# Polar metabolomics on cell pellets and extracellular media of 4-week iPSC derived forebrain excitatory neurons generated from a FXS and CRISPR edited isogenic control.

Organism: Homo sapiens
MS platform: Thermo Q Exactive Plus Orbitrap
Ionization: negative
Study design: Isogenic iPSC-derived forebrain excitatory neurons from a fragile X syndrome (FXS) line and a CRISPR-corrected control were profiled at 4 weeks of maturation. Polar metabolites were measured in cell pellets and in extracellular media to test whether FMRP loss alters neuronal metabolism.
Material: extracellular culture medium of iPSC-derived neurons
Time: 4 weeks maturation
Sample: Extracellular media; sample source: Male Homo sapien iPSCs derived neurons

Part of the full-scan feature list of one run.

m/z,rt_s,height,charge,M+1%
100.984,249,1.4e5,-,-
230.068,252,2.8e5,-,-
188.082,252,2.0e5,-,-
145.059,252,2.0e5,-,-
226.109,252,1.9e5,-,-
192.088,252,1.9e5,-,-
123.038,252,1.9e5,-,-
85.003,252,1.6e5,-,-
112.014,252,1.6e5,-,-
280.096,252,1.4e5,-,-
199.081,252,1.2e5,-,-
174.086,252,1.1e5,-,-
260.115,252,9.9e4,-,-
215.009,252,9.8e4,-,-
228.932,255,1.5e5,-,-
117.020,256,3.0e5,-,-
194.905,256,1.4e5,-,-
110.975,257,3.7e5,-,-
249.055,260,1.9e5,-,-
121.029,262,3.1e5,-,-
162.959,262,2.1e5,-,-
130.050,262,1.2e5,-,-
173.957,262,1.1e5,-,-
212.075,262,1.0e5,-,-
259.120,263,2.7e5,-,-
198.088,265,1.8e5,-,-
113.023,265,1.5e5,-,-
240.085,265,1.3e5,-,-
106.043,265,1.3e5,-,-
158.081,265,1.0e5,-,-
193.072,266,4.8e5,-,-
219.106,266,4.7e5,-,-
157.086,266,1.9e5,-,-
73.028,268,3.3e5,-,-
103.998,268,1.1e5,-,-
121.029,269,3.2e5,-,-
117.055,269,1.5e5,-,-
171.102,270,1.6e5,-,-
144.043,270,1.0e5,-,-
82.953,272,4.6e5,-,-
